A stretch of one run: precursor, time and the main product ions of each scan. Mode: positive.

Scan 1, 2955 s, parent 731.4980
above 50% of base peak: 687.441; 686.440; 184.072. 10-50%: 688.445; 608.396; 607.402; 607.385; 340.291; 339.291; 338.272; 337.274; 226.950; 185.075; 146.984.

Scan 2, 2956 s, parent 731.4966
above 50% of base peak: 687.441; 686.441. 10-50%: 688.441; 685.437; 669.482; 665.587; 608.404; 607.390; 340.296; 339.287; 337.275; 305.283; 226.947; 184.073.

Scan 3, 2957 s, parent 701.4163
above 50% of base peak: 339.289; 226.951. 10-50%: 701.414; 520.509; 430.911; 364.264; 362.926; 340.292; 338.277; 337.271; 294.941; 279.272; 264.269; 184.071.

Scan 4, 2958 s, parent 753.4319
above 50% of base peak: 685.434. 10-50%: 687.452; 686.437; 392.292; 362.272; 361.277; 359.263; 226.950; 164.008. below 10%: 393.306; 307.296; 294.941; 146.983; 145.100.

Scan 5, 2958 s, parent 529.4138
above 50% of base peak: 529.407. 10-50%: 329.243; 226.955. below 10%: 393.295; 194.994; 158.967.

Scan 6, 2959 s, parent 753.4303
above 50% of base peak: 686.436; 685.436. 10-50%: 750.537; 687.440; 612.534; 611.527; 361.272; 359.253; 337.268; 226.952; 164.010; 107.089. below 10%: 613.551; 391.275.

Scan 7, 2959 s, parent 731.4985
above 50% of base peak: 687.442; 686.438. 10-50%: 688.442; 685.426; 663.452; 607.379; 587.545; 390.273; 340.296; 339.291; 337.273; 305.283; 242.923; 184.073.

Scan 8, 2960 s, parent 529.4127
above 50% of base peak: 529.406. 10-50%: 329.242. below 10%: 517.408; 501.398; 397.226; 393.293; 226.952; 216.057; 158.964; 156.137; 142.934.

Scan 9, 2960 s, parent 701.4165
above 50% of base peak: 339.290; 264.269; 226.950. 10-50%: 701.407; 520.500; 365.272; 364.259; 362.928; 340.288; 337.273; 313.277; 279.270; 265.271; 158.964.

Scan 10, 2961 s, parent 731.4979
above 50% of base peak: 687.447; 686.439; 184.073. 10-50%: 689.458; 688.437; 685.440; 665.569; 663.450; 339.289; 337.273; 226.949; 146.981. below 10%: 728.510; 607.401.

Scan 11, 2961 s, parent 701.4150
above 50% of base peak: 339.290; 264.266; 226.951. 10-50%: 701.408; 364.258; 362.926; 340.289; 338.276; 337.274; 329.241; 294.938; 279.263; 184.074; 158.963.

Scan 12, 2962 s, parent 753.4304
above 50% of base peak: 686.440; 685.435. 10-50%: 687.445; 611.545; 361.271; 226.951; 184.072; 164.007. below 10%: 392.289; 390.278; 364.253; 359.260; 307.299; 145.994.

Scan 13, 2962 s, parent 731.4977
above 50% of base peak: 687.441; 686.442. 10-50%: 688.448; 685.448; 665.559; 551.334; 465.221; 362.924; 340.287; 339.288; 338.274; 337.275; 226.955; 184.074.

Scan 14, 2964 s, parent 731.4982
above 50% of base peak: 687.443; 686.438. 10-50%: 689.440; 688.441; 669.456; 339.291; 337.272; 226.952; 184.073. below 10%: 665.576; 607.384; 551.328; 185.075; 158.966.

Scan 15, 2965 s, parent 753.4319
above 50% of base peak: 686.438; 685.433. 10-50%: 687.449; 611.528; 392.289; 362.276; 361.272; 226.949; 164.009; 157.104; 146.000. below 10%: 750.517; 307.301; 165.008.

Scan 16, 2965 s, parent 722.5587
above 50% of base peak: 685.433. 10-50%: 722.553; 686.437; 164.007. below 10%: 685.637; 682.495; 681.484; 679.472; 607.399; 585.525; 226.952; 184.073; 145.995; 120.967.

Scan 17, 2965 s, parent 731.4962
above 50% of base peak: 687.441; 686.438; 184.075. 10-50%: 729.583; 705.440; 689.440; 688.443; 665.561; 663.464; 607.390; 551.322; 465.219; 339.290; 337.277.

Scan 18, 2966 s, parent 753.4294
above 50% of base peak: 686.436; 685.437. 10-50%: 751.370; 687.446; 611.552; 392.291; 387.293; 362.279; 361.271; 226.951; 184.072; 164.009; 120.966. below 10%: 269.226.

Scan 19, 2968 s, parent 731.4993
above 50% of base peak: 687.443; 686.439; 184.074. 10-50%: 688.444; 666.568; 665.565; 663.464; 552.340; 392.301; 339.290; 337.271; 226.953. below 10%: 728.549; 146.977.

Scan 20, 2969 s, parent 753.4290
above 50% of base peak: 686.439; 685.437. 10-50%: 687.442; 611.526; 393.291; 392.291; 361.271; 359.257; 329.246; 308.296; 226.951; 184.075; 164.007; 111.116.

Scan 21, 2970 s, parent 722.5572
above 50% of base peak: 685.434. 10-50%: 722.553; 686.438; 164.008. below 10%: 703.433; 682.511; 681.481; 679.474; 585.533; 279.269; 226.951; 184.072; 145.998; 120.966.

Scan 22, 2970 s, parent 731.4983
above 50% of base peak: 687.439; 686.439; 184.073. 10-50%: 688.447; 685.432; 607.385; 340.294; 339.287; 337.277. below 10%: 663.454; 587.544; 551.325; 392.298; 149.128.

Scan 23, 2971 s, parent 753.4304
above 50% of base peak: 686.445; 685.434. 10-50%: 687.436; 611.523; 430.917; 390.277; 362.275; 361.274; 359.254; 337.274; 226.950; 184.072; 164.006; 145.997.

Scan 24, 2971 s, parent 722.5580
above 50% of base peak: 685.436. 10-50%: 722.552; 686.437; 164.009. below 10%: 682.482; 681.479; 679.462; 561.520; 441.246; 266.285; 226.954; 184.071; 145.997; 120.963.

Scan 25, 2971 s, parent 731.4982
above 50% of base peak: 687.445; 686.438; 184.074. 10-50%: 688.443; 665.562; 390.278; 340.291; 339.285; 338.282; 337.269; 226.950; 146.981. below 10%: 355.250; 127.006.

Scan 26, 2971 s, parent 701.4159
above 50% of base peak: 339.288; 337.273; 264.269; 226.951. 10-50%: 701.413; 561.510; 520.502; 364.257; 362.928; 340.293; 338.279; 329.242; 294.941; 184.073.

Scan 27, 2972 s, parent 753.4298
above 50% of base peak: 686.439; 685.431. 10-50%: 687.448; 611.532; 392.295; 362.273; 361.273; 359.258; 226.951; 164.006; 121.101. below 10%: 339.289; 184.072; 145.995.

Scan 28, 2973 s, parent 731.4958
above 50% of base peak: 687.443; 686.436. 10-50%: 688.439; 666.573; 663.450; 607.381; 551.326; 339.289; 226.950; 184.072. below 10%: 685.428; 670.447; 669.445; 149.137.

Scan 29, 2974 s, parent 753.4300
above 50% of base peak: 685.435. 10-50%: 687.455; 686.437; 613.544; 573.483; 392.297; 362.278; 361.276; 359.260; 307.297; 184.076; 164.008; 146.980; 105.068.

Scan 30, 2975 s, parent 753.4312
above 50% of base peak: 686.445; 685.437. 10-50%: 750.544; 687.436; 465.218; 430.919; 392.285; 362.278; 361.272; 226.952; 182.021; 164.008; 119.084; 109.101.

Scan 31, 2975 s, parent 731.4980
above 50% of base peak: 687.440; 686.438. 10-50%: 688.454; 669.440; 607.384; 545.440; 392.291; 390.275; 340.298; 339.290; 337.270; 305.274; 226.951; 184.073.

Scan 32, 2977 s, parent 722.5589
above 50% of base peak: 685.434. 10-50%: 722.551; 686.439; 164.008. below 10%: 686.343; 682.495; 681.479; 679.466; 561.520; 361.280; 279.266; 226.948; 184.071; 120.966.

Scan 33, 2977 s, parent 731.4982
above 50% of base peak: 687.445; 686.441; 339.288. 10-50%: 689.435; 688.440; 666.570; 665.556; 607.391; 338.278; 337.274; 308.299; 226.952; 184.074; 146.978.

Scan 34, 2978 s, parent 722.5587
above 50% of base peak: 685.435. 10-50%: 722.557; 686.435. below 10%: 703.458; 681.482; 583.494; 561.529; 439.227; 279.263; 226.953; 184.073; 164.008; 146.003; 120.964.

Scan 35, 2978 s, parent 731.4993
above 50% of base peak: 687.444; 686.435. 10-50%: 729.525; 704.446; 688.447; 665.574; 607.396; 465.215; 390.286; 339.288; 337.276; 226.956; 184.073; 146.981.

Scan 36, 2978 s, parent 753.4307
above 50% of base peak: 686.443; 685.436. 10-50%: 707.492; 687.448; 611.544; 392.296; 362.277; 361.276; 359.253; 307.296; 184.076; 164.009; 158.967; 146.980.

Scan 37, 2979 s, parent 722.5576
above 50% of base peak: 685.435. 10-50%: 722.551; 686.437; 164.009. below 10%: 681.479; 585.524; 561.520; 386.230; 361.271; 294.926; 226.949; 184.073; 145.997; 120.966.

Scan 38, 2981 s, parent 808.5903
above 50% of base peak: 808.587; 146.981. 10-50%: 750.509; 749.498; 626.519; 625.513; 466.228; 465.212; 337.285; 226.951; 185.079; 184.072. below 10%: 601.209; 144.178.

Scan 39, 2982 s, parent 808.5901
above 50% of base peak: 808.585; 184.074; 146.981. 10-50%: 750.509; 749.510; 740.548; 625.515; 603.576; 472.901; 466.216; 465.217; 329.239; 226.953; 150.127.

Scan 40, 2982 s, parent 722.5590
above 50% of base peak: 685.436. 10-50%: 722.549; 686.439; 164.008. below 10%: 681.485; 679.471; 329.236; 280.268; 279.269; 226.951; 185.075; 184.074; 145.996; 120.968.

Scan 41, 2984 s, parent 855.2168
above 50% of base peak: 855.207. 10-50%: 226.953. below 10%: 722.557; 685.430; 564.342; 465.207; 430.911; 397.228; 372.108; 297.074; 197.993; 194.154; 184.073; 151.040.

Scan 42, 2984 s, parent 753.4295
above 50% of base peak: 686.439; 685.434. 10-50%: 687.448; 465.213; 362.271; 361.277; 359.258; 337.276; 329.243; 226.952; 184.072; 164.009; 158.962; 146.979.

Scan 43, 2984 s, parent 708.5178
above 50% of base peak: 607.388. 10-50%: 706.168; 664.451; 663.456; 644.540; 643.526; 608.393; 552.008; 551.324; 495.264; 465.207; 226.952; 185.068; 184.074.

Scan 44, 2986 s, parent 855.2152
above 50% of base peak: 855.205. 10-50%: 226.947. below 10%: 792.468; 791.461; 722.555; 704.489; 467.220; 362.926; 345.218; 242.921; 196.171; 192.166; 184.069; 131.089.

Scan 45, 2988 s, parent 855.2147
above 50% of base peak: 855.205. 10-50%: 226.954. below 10%: 791.484; 723.557; 723.513; 722.555; 634.902; 397.233; 378.885; 362.918; 355.065; 300.891; 184.076; 158.964.

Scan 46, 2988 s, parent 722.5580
above 50% of base peak: 685.434. 10-50%: 722.556; 686.440; 164.008. below 10%: 681.485; 679.481; 465.220; 386.240; 329.242; 279.266; 226.951; 184.071; 146.000; 120.965.

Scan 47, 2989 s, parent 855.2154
above 50% of base peak: 855.208. 10-50%: 226.949. below 10%: 723.543; 722.553; 601.177; 566.892; 514.866; 465.221; 430.908; 429.096; 371.097; 368.880; 184.072; 158.963.

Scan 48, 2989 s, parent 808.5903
above 50% of base peak: 808.584; 226.951; 146.981. 10-50%: 750.514; 749.513; 744.475; 626.513; 625.516; 603.543; 602.196; 466.215; 465.218; 184.073. below 10%: 294.938.

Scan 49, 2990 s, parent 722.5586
above 50% of base peak: 685.436. 10-50%: 722.553; 686.439; 164.009. below 10%: 681.478; 561.520; 465.217; 386.243; 362.280; 329.237; 279.268; 226.951; 184.072; 120.964.

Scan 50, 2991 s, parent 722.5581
above 50% of base peak: 685.437. 10-50%: 722.554; 686.439; 164.009. below 10%: 682.488; 681.486; 679.479; 585.519; 561.516; 386.247; 279.274; 226.950; 165.007; 120.967.

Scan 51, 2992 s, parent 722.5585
above 50% of base peak: 685.434. 10-50%: 722.551; 686.442; 164.007. below 10%: 703.447; 681.481; 679.473; 583.516; 362.929; 329.237; 226.953; 193.197; 184.073; 120.969.

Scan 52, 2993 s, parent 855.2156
above 50% of base peak: 855.205. below 10%: 723.560; 722.550; 651.863; 466.205; 465.209; 447.906; 384.727; 362.924; 226.951; 223.059; 198.977; 184.068; 149.040.

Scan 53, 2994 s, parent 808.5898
above 50% of base peak: 808.584; 226.952; 146.981. 10-50%: 750.507; 749.511; 741.552; 626.517; 625.515; 524.296; 466.219; 465.218; 337.271; 294.936; 184.072.

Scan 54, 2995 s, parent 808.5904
above 50% of base peak: 808.578. 10-50%: 751.518; 750.495; 749.510; 626.524; 625.519; 465.217; 430.915; 330.244; 295.937; 294.937; 226.949; 184.072; 146.982.

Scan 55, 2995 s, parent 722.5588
above 50% of base peak: 685.433. 10-50%: 722.554; 686.436; 164.007. below 10%: 681.477; 679.465; 585.519; 466.219; 465.213; 397.213; 279.267; 226.949; 184.074; 120.966.

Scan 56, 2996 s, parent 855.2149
above 50% of base peak: 855.206. below 10%: 784.596; 723.550; 722.559; 704.492; 466.220; 465.214; 447.903; 446.888; 430.909; 362.926; 329.243; 226.951; 184.074.

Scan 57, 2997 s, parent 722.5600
above 50% of base peak: 685.435. 10-50%: 722.556; 686.438; 164.008. below 10%: 681.483; 680.523; 679.472; 279.268; 242.923; 226.953; 184.071; 145.998; 120.966; 113.097.

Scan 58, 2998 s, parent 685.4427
above 50% of base peak: 685.436. below 10%: 616.477; 465.212; 397.231; 329.239; 226.950; 158.966.

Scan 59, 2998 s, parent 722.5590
above 50% of base peak: 685.436. 10-50%: 722.553; 686.443; 681.486; 226.950; 164.008. below 10%: 679.469; 561.517; 465.222; 386.237; 362.924; 329.244; 184.073; 120.966.

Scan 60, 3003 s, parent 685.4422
above 50% of base peak: 685.437. 10-50%: 226.949. below 10%: 601.197; 502.504; 465.219; 430.911; 366.907; 362.925; 356.273; 355.260; 329.244; 242.917; 158.963; 90.978.

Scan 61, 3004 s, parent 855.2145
above 50% of base peak: 855.206. 10-50%: 226.952. below 10%: 790.602; 722.541; 634.882; 566.883; 465.218; 446.893; 430.914; 362.927; 300.908; 294.940; 232.909; 158.960.

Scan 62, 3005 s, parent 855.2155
above 50% of base peak: 855.209. 10-50%: 226.952. below 10%: 791.477; 790.555; 722.554; 498.904; 465.219; 447.901; 431.943; 430.915; 362.924; 300.901; 294.943; 158.965.

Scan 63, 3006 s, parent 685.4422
above 50% of base peak: 685.433. 10-50%: 226.950. below 10%: 619.311; 547.504; 467.193; 465.220; 436.881; 362.928; 330.242; 294.936; 266.969; 158.962; 146.984; 137.942.

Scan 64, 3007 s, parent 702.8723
above 50% of base peak: 226.951. 10-50%: 362.926; 294.937; 158.963. below 10%: 566.883; 430.913; 364.261; 339.289; 337.271; 329.238; 264.265; 228.956; 227.953; 184.073.

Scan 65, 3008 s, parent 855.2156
above 50% of base peak: 855.209. 10-50%: 226.952. below 10%: 792.485; 723.554; 722.546; 634.885; 566.897; 498.900; 447.912; 430.914; 362.927; 300.893; 294.937; 158.962.

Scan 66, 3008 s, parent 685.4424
above 50% of base peak: 685.435. 10-50%: 226.951; 158.964. below 10%: 683.592; 624.136; 617.516; 466.214; 465.210; 447.913; 411.114; 362.927; 361.032; 329.253; 264.265.

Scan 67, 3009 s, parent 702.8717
above 50% of base peak: 226.952. 10-50%: 430.914; 362.927; 294.937; 158.964. below 10%: 498.898; 364.257; 363.923; 339.290; 337.272; 264.269; 228.956; 227.954; 184.070.

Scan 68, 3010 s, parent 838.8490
above 50% of base peak: 430.914; 362.927; 226.953. 10-50%: 498.902; 431.918; 363.931; 294.939; 158.964. below 10%: 777.602; 770.861; 634.878; 566.884; 362.281; 227.958.

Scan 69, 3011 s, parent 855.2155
above 50% of base peak: 855.208. 10-50%: 430.914; 226.951. below 10%: 792.474; 783.555; 722.552; 582.861; 566.889; 446.880; 379.911; 362.926; 356.059; 294.938; 158.966.

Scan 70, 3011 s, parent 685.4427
above 50% of base peak: 685.436. 10-50%: 226.953; 158.961. below 10%: 673.941; 535.233; 396.912; 362.920; 361.024; 329.245; 319.227; 204.113; 184.075; 126.894; 120.970.

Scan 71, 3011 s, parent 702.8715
above 50% of base peak: 226.951. 10-50%: 430.915; 362.926; 294.938; 158.963. below 10%: 564.340; 498.899; 363.930; 340.286; 339.289; 337.277; 264.265; 228.958; 227.955.

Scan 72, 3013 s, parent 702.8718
above 50% of base peak: 226.951. 10-50%: 430.913; 362.924; 294.937; 158.964. below 10%: 498.902; 431.922; 364.269; 363.930; 340.290; 339.288; 264.264; 228.954; 227.955.

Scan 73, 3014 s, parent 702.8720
above 50% of base peak: 226.951. 10-50%: 362.925; 158.964. below 10%: 430.913; 363.931; 340.296; 339.285; 337.269; 295.939; 294.938; 264.268; 228.953; 227.955; 159.967.

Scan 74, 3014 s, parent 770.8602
above 50% of base peak: 226.951. 10-50%: 430.911; 362.925; 294.939; 158.963. below 10%: 634.879; 566.885; 498.900; 431.918; 363.930; 227.954; 195.003; 184.073; 146.982.

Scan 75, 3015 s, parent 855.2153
above 50% of base peak: 855.204. 10-50%: 226.952. below 10%: 791.489; 722.553; 634.882; 566.879; 515.891; 498.894; 446.882; 431.915; 430.913; 362.927; 242.930; 158.964.

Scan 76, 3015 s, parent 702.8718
above 50% of base peak: 226.951. 10-50%: 430.912; 362.925; 158.964. below 10%: 498.903; 364.260; 363.927; 339.289; 294.938; 265.265; 264.266; 228.956; 227.956; 184.074.

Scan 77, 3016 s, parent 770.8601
above 50% of base peak: 226.950. 10-50%: 430.911; 362.926; 294.937; 158.965. below 10%: 634.877; 566.888; 498.897; 431.918; 363.925; 227.953; 195.001; 164.008; 90.975.

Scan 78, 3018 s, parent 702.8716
above 50% of base peak: 226.951. 10-50%: 362.925; 158.963. below 10%: 498.893; 432.912; 430.911; 364.937; 363.928; 339.289; 338.280; 337.273; 294.939; 228.956; 227.955.

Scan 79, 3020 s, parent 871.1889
above 50% of base peak: 226.951. 10-50%: 871.178; 566.889; 498.897; 430.911; 362.926; 242.924; 158.964. below 10%: 702.867; 634.880; 624.943; 447.907; 294.934; 227.960.

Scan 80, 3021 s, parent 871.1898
above 50% of base peak: 871.182; 226.951. 10-50%: 702.871; 634.873; 566.893; 498.904; 430.911; 362.927; 294.936; 158.964. below 10%: 808.587; 556.862; 446.880; 242.926.

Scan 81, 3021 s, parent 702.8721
above 50% of base peak: 226.952. 10-50%: 430.913; 362.926; 158.964. below 10%: 566.899; 498.902; 363.933; 339.288; 294.939; 264.268; 242.922; 228.954; 227.954; 184.076.

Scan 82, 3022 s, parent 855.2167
above 50% of base peak: 855.209. 10-50%: 446.884; 378.903; 362.928; 226.951. below 10%: 791.475; 514.887; 498.903; 447.904; 430.920; 310.913; 294.936; 242.928; 158.964.

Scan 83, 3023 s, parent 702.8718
above 50% of base peak: 226.952. 10-50%: 430.914; 362.927; 294.939; 158.964. below 10%: 566.884; 498.908; 363.933; 339.289; 279.268; 264.270; 228.955; 227.956; 184.076.

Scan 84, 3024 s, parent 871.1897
above 50% of base peak: 871.184; 226.950. 10-50%: 566.886; 498.900; 430.912; 362.925; 242.927; 158.962. below 10%: 702.875; 541.102; 378.904; 359.056; 294.934; 227.956.

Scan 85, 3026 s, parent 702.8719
above 50% of base peak: 226.950. 10-50%: 362.926; 158.963. below 10%: 498.901; 430.911; 340.293; 339.287; 337.272; 294.939; 280.271; 264.268; 228.955; 227.956; 184.071.

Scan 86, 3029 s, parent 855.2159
above 50% of base peak: 855.206. 10-50%: 446.890; 362.924. below 10%: 722.565; 634.890; 566.881; 514.877; 430.914; 378.898; 310.908; 242.926; 227.952; 226.953; 184.076.

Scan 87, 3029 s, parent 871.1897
above 50% of base peak: 871.180. 10-50%: 430.914; 362.926; 226.951. below 10%: 808.586; 634.875; 566.886; 541.121; 498.904; 310.915; 294.932; 242.924; 158.962; 106.952.

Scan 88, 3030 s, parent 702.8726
above 50% of base peak: 226.951. 10-50%: 362.926; 339.288; 294.938; 158.963. below 10%: 430.915; 364.258; 363.928; 340.293; 337.272; 282.275; 279.264; 264.270; 227.955.

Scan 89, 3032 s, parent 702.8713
above 50% of base peak: 226.951. 10-50%: 364.257; 362.925; 339.287; 294.937; 264.266; 158.963. below 10%: 430.916; 340.295; 338.273; 337.273; 279.266; 242.924; 184.071.

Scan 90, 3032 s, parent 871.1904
above 50% of base peak: 871.178. 10-50%: 808.583; 498.898; 430.914; 362.931; 242.923; 226.949; 158.962. below 10%: 770.872; 749.494; 433.080; 359.063; 294.937; 227.953.

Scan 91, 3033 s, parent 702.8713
above 50% of base peak: 226.950. 10-50%: 362.927; 339.288; 337.272; 158.964. below 10%: 430.915; 364.260; 338.275; 313.268; 294.935; 279.266; 264.267; 184.073; 146.982.

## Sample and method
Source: Homo sapiens
MS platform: maXis
Material: sputum
Method: maXis instrument, HPLC
Clinical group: cystic fibrosis
Data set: CF sputum HPLC CF v non-CF maxis
